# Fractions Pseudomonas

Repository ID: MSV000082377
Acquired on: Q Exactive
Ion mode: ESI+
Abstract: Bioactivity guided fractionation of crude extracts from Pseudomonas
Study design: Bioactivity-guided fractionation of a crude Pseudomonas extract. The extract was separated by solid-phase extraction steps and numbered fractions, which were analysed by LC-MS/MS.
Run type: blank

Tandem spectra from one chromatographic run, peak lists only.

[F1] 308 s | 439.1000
439.097[100], 403.074[11], 337.028[10], 248.997[4], 338.038[4], 236.998[2], 351.044[2], 171.081[2], 324.017[1], 251.917[1], 272.026[1]

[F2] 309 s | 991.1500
605.161[100], 343.004[55], 522.125[40], 561.175[32], 438.031[27], 313.977[9], 324.993[8], 311.962[7], 606.164[6], 420.019[5], 590.057[5], 202.039[4]

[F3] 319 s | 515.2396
175.086[100], 190.032[68], 221.074[50], 196.957[4]

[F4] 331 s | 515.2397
175.086[100], 190.032[75], 221.074[70], 187.086[8], 100.022[4], 221.153[4], 188.094[2], 221.053[2], 201.102[2], 279.062[2]

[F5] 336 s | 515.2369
175.086[100], 190.032[78], 221.074[72], 187.086[9], 188.094[8], 201.102[6], 279.062[5], 221.154[4], 100.022[4]

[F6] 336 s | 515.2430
175.086[100], 190.032[81], 221.074[53], 187.086[10], 100.022[5], 221.154[3], 261.185[2], 279.062[2]

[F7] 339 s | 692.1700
648.184[100], 438.022[26], 412.007[21], 612.211[13], 494.083[9], 594.195[6], 452.039[5], 542.128[5], 425.014[5], 424.005[4], 630.172[2]

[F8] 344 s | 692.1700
648.184[100], 438.022[31], 412.006[26], 612.211[16], 494.083[13], 594.197[6], 424.004[5], 452.039[5], 692.175[3], 378.043[3], 542.128[3], 630.168[2], 460.122[2], 425.016[2], 430.076[2]

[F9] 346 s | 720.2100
676.216[100], 438.023[28], 412.008[20], 522.117[11], 640.239[10], 425.017[6], 622.227[3], 494.078[3], 542.128[3], 151.888[2]

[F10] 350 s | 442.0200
442.017[100], 426.993[70], 307.955[12], 424.194[8], 190.032[3], 328.822[2], 119.054[2]

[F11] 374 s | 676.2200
676.215[100], 412.008[23], 640.235[14], 438.023[9], 622.218[6], 378.045[3], 494.073[3], 542.130[3], 522.117[3], 658.204[2], 478.966[2], 373.678[2], 81.955[2], 346.140[2], 439.245[2], 176.956[2], 165.804[2]
